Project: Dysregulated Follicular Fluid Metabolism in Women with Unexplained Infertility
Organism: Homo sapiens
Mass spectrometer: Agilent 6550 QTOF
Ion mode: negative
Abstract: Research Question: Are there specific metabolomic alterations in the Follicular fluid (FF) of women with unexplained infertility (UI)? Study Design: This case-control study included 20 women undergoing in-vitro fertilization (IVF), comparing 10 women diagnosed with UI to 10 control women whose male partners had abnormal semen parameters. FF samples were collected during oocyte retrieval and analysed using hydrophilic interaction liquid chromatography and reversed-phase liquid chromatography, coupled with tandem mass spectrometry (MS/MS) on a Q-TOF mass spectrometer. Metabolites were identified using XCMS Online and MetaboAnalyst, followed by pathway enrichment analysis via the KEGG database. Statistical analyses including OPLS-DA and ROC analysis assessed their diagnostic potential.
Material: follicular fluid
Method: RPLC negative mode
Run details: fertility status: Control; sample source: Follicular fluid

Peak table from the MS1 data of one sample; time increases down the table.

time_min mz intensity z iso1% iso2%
5.61 545.009 5.7e2 - - -
5.61 514.999 5.2e2 - - -
5.61 355.157 3.8e2 - - -
5.61 280.059 3.5e2 - - -
5.63 302.995 1.3e3 - - -
5.63 345.144 9.6e2 - - -
5.63 226.994 9.0e2 - - -
5.63 220.850 8.0e2 - - -
5.63 352.050 7.8e2 - - -
5.63 258.999 6.6e2 - - -
5.63 955.099 5.4e2 - - -
5.63 249.185 4.9e2 - - -
5.63 232.924 4.8e2 - - -
5.63 234.926 4.8e2 - - -
5.63 555.002 3.4e2 - - -
5.67 198.952 2.0e3 - - -
5.67 281.061 1.6e3 - - -
5.67 380.993 1.3e3 - - -
5.67 256.985 1.2e3 - - -
5.67 159.844 1.1e3 - - -
5.67 192.889 1.1e3 - - -
5.67 220.982 1.1e3 - - -
5.67 281.000 1.1e3 - - -
5.67 198.999 9.3e2 - - -
5.67 484.999 9.1e2 - - -
5.67 208.981 7.5e2 - - -
5.67 188.996 6.2e2 - - -
5.67 121.028 5.1e2 - - -
5.67 142.990 4.9e2 - - -
5.67 265.848 4.8e2 - - -
5.67 171.019 3.5e2 - - -
5.68 290.991 1.2e3 - - -
5.68 493.005 1.1e3 - - -
5.68 619.335 9.6e2 - - -
5.68 194.082 8.4e2 - - -
5.68 194.893 5.8e2 - - -
5.68 252.943 5.6e2 - - -
5.68 127.870 5.0e2 - - -
5.70 368.066 1.8e3 - - -
5.70 346.990 1.4e3 - - -
5.70 385.165 1.4e3 1 31 -
5.70 312.995 1.1e3 - - -
5.70 402.999 1.1e3 - - -
5.70 425.007 1.0e3 - - -
5.70 272.996 1.0e3 - - -
5.70 236.991 8.4e2 - - -
5.70 443.209 8.3e2 - - -
5.70 279.158 7.9e2 - - -
5.70 329.149 7.1e2 - - -
5.70 152.994 6.0e2 - - -
5.70 230.863 5.4e2 - - -
5.70 168.989 5.3e2 - - -
5.70 327.213 4.6e2 - - -
5.70 209.003 4.6e2 - - -
5.70 167.018 4.3e2 - - -
5.70 583.025 3.4e2 - - -
5.73 349.109 2.5e3 1 23 -
5.73 351.124 2.3e3 - - -
5.73 376.990 1.3e3 - - -
5.73 381.135 1.2e3 - - -
5.73 433.001 1.2e3 - - -
5.73 326.996 1.1e3 - - -
5.73 201.103 1.1e3 - - -
5.73 463.006 1.1e3 - - -
5.73 315.180 8.1e2 - - -
5.73 429.192 6.8e2 - - -
5.73 200.920 5.8e2 - - -
5.73 193.156 4.9e2 - - -
5.73 577.017 4.8e2 - - -
5.73 189.868 4.1e2 - - -
5.79 347.219 1.8e3 1 28 -
5.79 350.995 1.4e3 - - -
5.79 406.997 1.2e3 - - -
5.79 200.803 1.0e3 - - -
5.79 288.994 9.5e2 - - -
5.79 200.996 7.8e2 - - -
5.79 176.924 5.3e2 - - -
5.79 213.016 4.7e2 - - -
5.79 181.836 3.2e2 - - -
5.82 398.997 1.1e3 - - -
5.82 431.142 8.6e2 - - -
5.82 206.985 6.6e2 - - -
5.82 519.062 3.8e2 - - -
5.82 266.799 3.0e2 - - -
5.85 318.991 1.3e3 - - -
5.85 312.990 1.1e3 - - -
5.85 270.981 6.4e2 - - -
5.85 320.039 6.1e2 - - -
5.85 557.018 4.4e2 - - -
5.89 116.926 1.9e3 - - -
5.89 302.986 1.4e3 - - -
5.89 461.000 9.8e2 - - -
5.89 236.995 8.8e2 - - -
5.89 365.140 6.7e2 - - -
5.89 553.011 5.9e2 - - -
5.89 256.765 5.6e2 - - -
5.93 253.133 1.3e3 - - -
5.93 355.045 5.9e2 - - -
5.93 264.778 5.1e2 - - -
5.93 168.949 4.7e2 - - -
5.93 599.250 4.4e2 - - -
5.93 384.157 3.8e2 - - -
5.98 136.890 3.1e3 - - -
5.98 620.340 1.7e3 1 40 -
5.98 374.987 1.5e3 - - -
5.98 150.860 1.4e3 - - -
5.98 434.994 1.1e3 - - -
5.98 430.999 1.1e3 - - -
5.98 192.892 1.0e3 - - -
5.98 612.341 1.0e3 - - -
5.98 431.215 8.7e2 - - -
5.98 244.986 8.6e2 - - -
5.98 547.018 7.0e2 - - -
5.98 383.188 5.9e2 - - -
5.98 377.245 5.4e2 - - -
5.98 454.131 5.4e2 - - -
5.98 268.798 4.1e2 - - -
6.02 253.081 2.2e3 - - -
6.02 274.994 7.8e2 - - -
6.02 202.993 7.8e2 - - -
6.02 441.089 6.1e2 - - -
6.02 132.989 6.1e2 - - -
6.02 249.152 5.6e2 - - -
6.02 463.156 3.1e2 - - -
6.06 292.984 1.3e3 - - -
6.06 519.004 8.3e2 - - -
6.06 266.100 7.2e2 - - -
6.06 541.011 6.6e2 - - -
6.06 186.873 5.2e2 - - -
6.10 324.991 1.6e3 - - -
6.10 479.024 1.4e3 - - -
6.10 535.008 9.7e2 - - -
6.10 222.844 6.1e2 - - -
6.15 477.031 1.7e3 - - -
6.15 455.006 1.6e3 - - -
6.15 382.995 1.4e3 - - -
6.15 458.994 1.3e3 - - -
6.15 282.980 1.3e3 - - -
6.15 483.004 1.2e3 - - -
6.15 448.998 1.2e3 - - -
6.15 471.158 8.0e2 - - -
6.15 491.256 7.1e2 - - -
6.15 455.128 6.7e2 - - -
6.15 569.019 5.9e2 - - -
6.15 386.010 3.5e2 - - -
6.19 329.230 1.8e3 - - -
6.19 346.987 1.2e3 - - -
6.19 267.120 9.7e2 - - -
6.19 543.014 9.6e2 - - -
6.19 193.085 8.6e2 - - -
6.19 176.996 6.7e2 - - -
6.19 581.008 6.4e2 - - -
6.19 383.070 5.1e2 - - -
6.19 262.779 5.0e2 - - -
6.19 271.016 4.4e2 - - -
6.24 412.998 1.5e3 - - -
6.24 306.988 1.3e3 - - -
6.24 268.984 1.2e3 - - -
6.24 364.050 1.2e3 - - -
6.24 513.012 1.1e3 - - -
6.24 354.049 1.0e3 - - -
6.24 346.207 9.9e2 - - -
6.24 269.002 9.8e2 - - -
6.24 177.840 9.1e2 - - -
6.24 188.994 6.4e2 - - -
6.24 585.017 6.3e2 - - -
6.24 269.127 5.5e2 - - -
6.24 387.189 4.9e2 - - -
6.27 350.038 3.0e3 - - -
6.27 342.986 1.9e3 - - -
6.27 372.997 1.5e3 - - -
6.27 364.055 1.1e3 - - -
6.27 365.193 8.6e2 - - -
6.27 239.163 8.4e2 - - -
6.27 439.128 7.1e2 - - -
6.27 575.017 6.2e2 - - -
6.27 424.235 5.6e2 - - -
6.27 498.269 4.7e2 - - -
6.32 394.989 1.6e3 - - -
6.32 453.129 1.6e3 - - -
6.32 278.986 1.3e3 - - -
6.32 364.995 1.3e3 - - -
6.32 620.298 1.2e3 - - -
6.32 497.007 1.1e3 - - -
6.32 539.006 9.1e2 - - -
6.32 154.990 8.9e2 - - -
6.32 209.002 6.0e2 - - -
6.32 334.008 5.7e2 - - -
6.32 178.923 5.2e2 - - -
6.32 607.018 4.6e2 - - -
6.35 408.992 1.6e3 - - -
6.35 428.124 1.2e3 - - -
6.35 545.015 1.2e3 - - -
6.35 240.990 1.1e3 - - -
6.35 274.992 1.1e3 - - -
6.35 272.991 1.1e3 - - -
6.35 327.216 7.0e2 - - -
6.35 144.991 6.8e2 - - -
6.37 230.991 1.5e3 - - -
6.37 318.992 1.3e3 - - -
